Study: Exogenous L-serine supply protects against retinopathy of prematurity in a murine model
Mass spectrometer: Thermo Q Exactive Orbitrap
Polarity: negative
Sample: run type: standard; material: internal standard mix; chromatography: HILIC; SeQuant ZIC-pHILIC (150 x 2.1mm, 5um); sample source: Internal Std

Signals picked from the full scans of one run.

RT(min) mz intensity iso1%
0.87 164.0562 4.3e4 -
0.87 158.0537 4.2e4 -
0.87 189.0879 4.2e4 -
0.89 161.0453 1.4e5 -
0.89 191.0923 9.7e4 -
0.89 211.0723 9.1e4 -
0.89 187.0722 6.7e4 -
0.89 252.0990 6.2e4 -
0.89 227.1037 5.3e4 -
0.89 197.0818 5.1e4 -
0.89 251.1038 4.1e4 -
0.95 106.0597 1.6e5 -
0.95 126.9690 8.1e4 -
0.95 215.0923 3.7e4 -
0.98 132.0552 1.6e6 -
0.98 121.0505 9.2e5 4
0.98 120.0553 7.3e5 5
0.98 130.0396 6.9e5 -
0.98 148.0501 5.8e5 -
0.98 157.0504 5.7e5 -
0.98 118.0396 5.2e5 6
0.98 105.0444 5.2e5 -
0.98 171.0661 4.9e5 -
0.98 186.0770 4.6e5 -
0.98 159.0661 4.1e5 -
0.98 90.0085 4.1e5 -
0.98 150.0657 3.8e5 -
0.98 175.0610 2.9e5 -
0.98 172.0613 2.6e5 11
0.98 162.0657 2.6e5 -
0.98 144.0552 2.2e5 11
0.98 177.0767 2.2e5 10
0.98 198.0770 2.1e5 -
0.98 107.0238 2.0e5 -
0.98 173.0817 1.8e5 11
0.98 116.0240 1.6e5 -
0.98 160.0501 1.6e5 -
0.98 121.0393 1.5e5 -
0.98 183.0661 1.5e5 -
0.98 187.0610 1.5e5 -
0.98 216.0877 1.4e5 -
0.98 161.0817 1.3e5 -
0.98 185.0818 1.3e5 -
0.98 89.0133 1.1e5 -
0.98 156.0551 1.1e5 -
0.98 173.0454 1.1e5 -
0.98 133.0392 1.1e5 18
0.98 214.0720 1.0e5 -
0.98 196.0614 9.7e4 -
0.98 148.0613 8.8e4 -
0.98 174.0658 8.7e4 -
0.98 243.0986 8.4e4 -
0.98 142.0395 8.2e4 -
0.98 169.0504 7.7e4 -
0.98 155.0348 6.9e4 -
0.98 137.0454 6.6e4 -
0.98 188.0926 6.4e4 -
0.98 170.0457 5.7e4 -
0.98 107.0551 5.1e4 -
0.98 199.0610 5.0e4 -
0.98 178.0607 4.6e4 -
0.98 95.0602 4.1e4 -
0.98 197.0566 4.0e4 -
0.98 257.1144 4.0e4 -
0.98 174.0406 3.9e4 -
0.98 269.1145 3.9e4 -
0.98 195.0660 3.8e4 -
1.00 225.0880 1.3e5 -
1.11 229.0829 7.7e4 -
1.11 164.0643 4.9e4 -
1.11 84.0272 4.2e4 -
1.13 176.0562 5.7e4 -
1.17 143.0348 7.2e4 -
1.17 200.0563 6.7e4 -
1.17 255.0987 6.2e4 -
1.17 232.0826 3.9e4 -
1.19 106.0198 1.5e5 -
1.22 69.0081 5.1e4 -
1.35 107.0152 4.4e4 -
1.37 106.0588 1.0e5 -
1.37 151.0610 7.7e4 -
1.39 107.0428 7.9e5 -
1.39 136.0501 5.1e5 -
1.39 81.0445 3.8e5 -
1.39 82.0285 2.4e5 -
1.39 98.0347 5.6e4 -
1.39 92.0322 4.4e4 -
1.41 106.0201 1.3e5 -
1.41 111.0550 1.3e5 -
1.41 158.0708 8.3e4 -
1.41 176.0814 6.4e4 -
1.41 239.1037 5.8e4 -
1.41 205.0716 5.5e4 -
1.49 107.0549 5.2e4 -
1.53 79.0289 5.8e4 -
1.55 118.0033 4.1e4 -
1.57 119.0600 1.1e5 -
1.57 174.0770 1.1e5 -
1.62 165.0766 1.2e5 -
1.62 164.0814 8.1e4 -
1.62 94.0398 5.5e4 -
1.62 94.0286 5.1e4 -
1.62 172.0501 4.0e4 -
1.62 187.0803 3.9e4 -
1.64 106.0594 1.3e5 -
1.66 107.0553 4.0e4 -
1.69 108.0319 5.3e4 -
1.87 106.0194 1.1e5 -
1.91 237.0880 7.9e4 -
1.91 135.0297 7.4e4 -
1.91 242.1034 5.1e4 -
1.91 217.0829 4.1e4 -
1.93 115.0287 5.8e4 -
1.95 106.0200 1.3e5 -
2.08 106.0595 1.3e5 -
2.13 120.0189 9.2e4 -
2.22 82.0285 2.0e5 -
2.39 68.0129 2.7e5 -
2.39 106.0196 1.2e5 -
2.39 125.0342 1.1e5 -
2.39 166.0607 7.5e4 -
2.39 138.0294 7.3e4 -
2.39 164.0450 7.2e4 -
2.39 140.0450 7.2e4 -
2.39 113.0343 7.0e4 -
2.39 150.0294 6.5e4 -
2.39 191.0559 6.2e4 -
2.39 179.0559 5.8e4 -
2.39 193.0716 5.6e4 -
2.39 114.0183 5.0e4 -
2.39 127.0498 4.9e4 -
2.39 177.0403 4.6e4 -
2.39 165.0402 4.0e4 -
2.39 151.0497 3.9e4 -
2.39 123.0298 3.8e4 -
2.39 84.0078 3.7e4 -
2.63 106.0201 1.4e5 -
2.63 107.0147 4.4e4 -
2.66 106.0598 1.1e5 -
2.66 117.0193 8.7e4 -
2.79 265.1467 2.3e5 17
2.79 106.0195 1.2e5 -
2.82 277.1832 1.7e5 14
2.82 291.1988 5.8e4 -
2.84 154.9409 6.1e4 -
2.84 278.1783 4.0e4 -
2.86 305.1745 1.2e5 23
2.86 194.8671 5.0e4 -
2.89 106.0592 1.3e5 -
2.91 374.2436 7.6e5 19
2.91 160.0245 1.3e5 -
2.91 227.2003 1.3e5 12
2.91 195.9675 1.0e5 16
2.91 208.9260 4.9e4 -
2.91 269.2110 4.9e4 -
2.91 196.8653 4.7e4 -
2.91 277.0004 4.2e4 -
2.94 114.9348 9.0e5 2
2.94 199.1689 4.0e5 12
2.94 239.0583 1.3e5 -
2.94 223.0270 1.1e5 -
2.94 385.1773 6.6e4 -
2.94 355.1667 5.3e4 38
2.94 252.0721 4.7e4 -
2.94 213.1845 4.2e4 -
2.97 119.9933 3.0e5 -
2.97 236.0950 1.3e5 12
2.97 117.0192 9.1e4 -
2.97 248.0786 6.4e4 -
2.97 135.9881 5.8e4 -
2.97 309.1693 5.3e4 -
2.97 271.2267 3.8e4 -
3.00 293.1747 2.6e6 15
3.00 236.1041 6.2e5 12
3.00 221.1533 4.5e5 11
3.00 220.1454 9.9e4 -
3.00 185.1531 8.3e4 -
3.00 176.0194 3.7e4 -
3.02 167.9733 6.4e4 -
3.04 165.9776 1.1e6 -
3.04 245.9346 9.3e5 6
3.04 182.0080 1.0e5 -
3.04 269.9663 8.7e4 -
3.06 171.1375 4.7e5 8
3.10 236.0771 4.6e5 8
3.10 188.1099 4.6e5 8
3.10 261.0479 5.6e4 -
3.10 349.9806 4.5e4 -
3.10 351.9789 4.1e4 -
3.13 165.0393 1.0e6 3
3.13 149.0080 2.0e5 -
3.13 126.0157 1.7e5 -
3.13 106.0597 1.3e5 -
3.13 166.0389 7.2e4 -
3.15 106.0200 1.3e5 -
3.15 107.0148 4.2e4 -
3.17 157.1219 8.8e5 7
3.19 229.9348 2.2e5 -
3.19 239.9815 9.6e4 -
3.19 231.9303 9.5e4 -
3.21 318.8674 4.7e4 -
3.26 162.0657 2.4e5 -
3.26 107.0153 4.1e4 -
3.28 150.0003 1.3e5 -
3.30 143.1062 2.0e5 -
3.30 231.9222 1.4e5 -
3.32 178.0654 5.2e4 -
3.35 112.9841 3.4e6 1
3.35 68.9944 4.4e5 -
3.35 106.0591 1.2e5 -
3.35 106.0195 1.0e5 -
3.35 205.8657 5.6e4 -
3.37 213.9624 9.9e5 6
3.37 242.1748 1.9e5 15
3.37 203.8675 6.4e4 -
3.39 85.0282 4.5e5 3
3.39 171.1011 8.0e4 -
3.39 293.1746 7.6e4 -
3.39 207.0107 5.5e4 -
3.39 129.0906 5.4e4 -
3.43 105.9346 1.0e5 -
3.43 194.8671 8.4e4 -
3.43 196.8653 7.2e4 -
3.46 123.9006 1.0e5 -
3.50 172.9564 6.8e5 -
3.50 154.9458 4.0e5 -
3.50 135.0298 4.5e4 -
3.52 166.9753 6.6e4 -
3.52 173.9560 5.9e4 -
3.54 196.9928 9.1e4 -
3.57 165.9395 1.3e5 -
3.57 292.8903 4.4e4 -
3.57 204.9988 4.1e4 -
3.57 174.9532 4.0e4 -
3.59 194.9384 6.5e4 -
3.59 181.9724 6.2e4 -
3.61 165.9775 2.1e7 8
3.61 134.0055 7.0e5 6
3.61 166.9770 2.3e5 -
3.61 119.9933 1.7e5 -
3.63 199.9500 3.8e5 -
3.63 201.9459 5.0e4 -
3.66 232.9233 1.1e5 -
3.66 111.0185 1.1e5 -
3.66 114.0183 5.1e4 -
3.68 166.0162 1.2e5 -
3.68 106.0596 1.0e5 -
3.70 162.9014 4.3e4 -
3.70 150.0004 4.3e4 -
3.72 115.0750 4.0e4 -
3.78 122.0345 6.1e5 -
3.78 95.0238 3.3e5 -
3.78 108.0189 2.6e5 -
3.78 111.0185 2.6e5 -
3.78 98.0234 2.5e5 -
3.78 125.0341 1.9e5 -
3.78 96.0078 1.6e5 -
3.78 99.0187 1.4e5 -
3.78 97.0395 1.3e5 -
3.78 152.0449 1.2e5 -
3.78 137.0342 1.1e5 -
3.78 86.0235 1.1e5 -
3.78 138.0294 1.1e5 -
3.78 164.0450 1.0e5 -
3.78 150.0293 9.9e4 -
3.78 113.0342 9.1e4 -
3.78 97.0031 8.9e4 -
3.78 123.0185 8.7e4 -
3.78 114.0183 8.5e4 -
3.78 140.0450 7.9e4 -
3.78 85.0031 7.8e4 -
3.78 94.0034 7.7e4 -
3.78 137.0454 7.4e4 -
3.78 126.0294 7.3e4 -
3.78 154.9409 6.8e4 -
3.78 94.0398 6.6e4 -
3.78 110.0233 5.8e4 -
3.78 84.0079 5.6e4 -
3.78 139.0498 5.6e4 -
3.78 135.0185 5.6e4 -
3.78 177.0401 5.1e4 -
3.78 165.0404 4.9e4 -
3.78 123.0297 4.2e4 -
3.87 106.0198 1.2e5 -
3.87 107.0148 4.5e4 -
3.96 106.0591 1.3e5 -
4.01 91.0208 5.2e5 -
4.08 82.0285 2.1e5 -
4.17 106.0595 1.4e5 13
4.17 107.0548 4.6e4 -
4.19 68.0129 2.2e5 -
4.19 172.0614 2.2e5 -
4.19 190.0719 1.6e5 -
4.19 135.0297 8.4e4 -
4.19 174.0658 6.1e4 -
4.19 147.0297 5.5e4 -
4.19 187.0722 5.3e4 -
4.23 106.0202 1.2e5 -
4.23 107.0150 4.2e4 -
4.38 106.0201 1.3e5 -
4.45 149.0454 1.8e5 -
4.45 106.0593 1.2e5 -
4.47 69.0082 4.4e4 -
4.47 107.0548 4.1e4 -
4.49 106.0193 9.8e4 -
4.49 133.9902 6.4e4 -
4.71 152.9847 3.9e4 -
4.74 82.9529 1.4e5 -
4.74 106.0597 1.1e5 -
4.74 121.0281 3.9e4 -
4.76 117.0193 7.6e4 -
4.78 106.0199 1.2e5 -
4.78 84.9499 5.3e4 -
4.78 107.0148 4.0e4 -
4.91 107.0552 3.8e4 -
5.02 76.9687 6.1e5 -
5.11 110.9743 1.9e5 -
5.13 126.9036 6.6e4 -
5.22 106.0589 9.5e4 -
5.24 117.0193 7.0e4 -
5.26 106.0199 1.1e5 -
5.33 106.0199 8.7e4 -
5.35 221.8732 4.8e4 -
5.38 248.8923 4.0e5 -
5.38 250.8905 1.6e5 -
5.40 186.9043 7.8e4 -
5.40 188.9024 3.7e4 -
5.49 150.9195 5.9e4 -
5.51 146.9644 4.2e5 -
5.51 209.9476 1.2e5 14
5.51 135.9881 8.7e4 -
5.53 208.9260 6.4e4 -
5.53 225.9252 5.0e4 -
5.56 119.9932 2.8e6 2
5.56 99.0010 4.3e4 -
5.58 235.9522 7.2e4 -
5.60 172.0613 1.5e5 -
5.69 106.0203 6.9e4 -
5.71 313.9297 3.9e4 -
5.76 68.0129 2.0e5 -
5.76 72.9918 1.6e5 -
5.76 111.0186 1.2e5 -
5.76 125.0342 1.0e5 -
5.76 96.0078 9.8e4 -
5.76 152.0450 6.5e4 -
5.76 120.0189 6.1e4 -
5.76 150.0294 6.1e4 -
5.76 114.0183 6.1e4 -
5.76 138.0294 6.0e4 -
5.76 84.0191 5.8e4 -
5.76 166.0607 5.1e4 -
5.76 126.0295 4.9e4 -
5.76 140.0451 4.8e4 -
5.76 94.0034 4.5e4 -
5.76 123.0185 4.5e4 -
5.76 97.0031 4.3e4 -
5.76 113.0342 4.3e4 -
5.76 98.0347 3.8e4 -
6.02 298.1551 4.2e4 -
6.06 135.0298 4.1e4 -
6.11 106.0203 6.4e4 -
6.11 106.0597 6.2e4 -
6.17 172.0614 1.5e5 -
6.17 106.0195 8.3e4 -
6.17 137.0342 5.2e4 -
6.19 106.0593 8.8e4 10
6.19 117.0193 6.3e4 -
6.19 135.0298 4.9e4 -
6.28 68.0129 1.0e5 -
6.35 135.0298 3.7e4 -
6.46 106.0202 7.1e4 -
6.62 106.0595 7.6e4 -
6.75 106.0592 6.6e4 -
6.93 191.0182 5.5e4 -
6.95 89.0231 4.0e5 2
7.09 83.0238 6.1e5 -
7.13 106.0598 4.7e4 -
7.13 106.0203 3.8e4 -
7.33 174.0975 1.1e6 -
7.33 173.0941 7.8e4 -
7.35 348.0630 9.1e4 12
7.42 106.0593 6.6e4 14
7.44 117.0193 4.4e4 -
7.48 106.0202 5.4e4 -
7.61 116.9271 1.0e5 -
7.66 134.0476 6.7e5 -
7.66 128.0339 2.1e5 4
7.94 171.0657 7.9e4 -
8.07 137.1030 7.9e5 -
8.07 171.0662 1.2e5 8
8.09 311.0685 4.5e4 -
8.19 105.9346 2.1e5 -
8.19 205.8311 3.9e4 -
8.23 166.0528 4.7e4 -
8.28 154.9459 7.5e5 -
8.28 196.9929 1.6e5 3
8.28 194.8672 9.4e4 -
8.28 107.9328 8.1e4 -
8.28 196.8654 8.1e4 -
8.28 310.9008 4.0e4 -
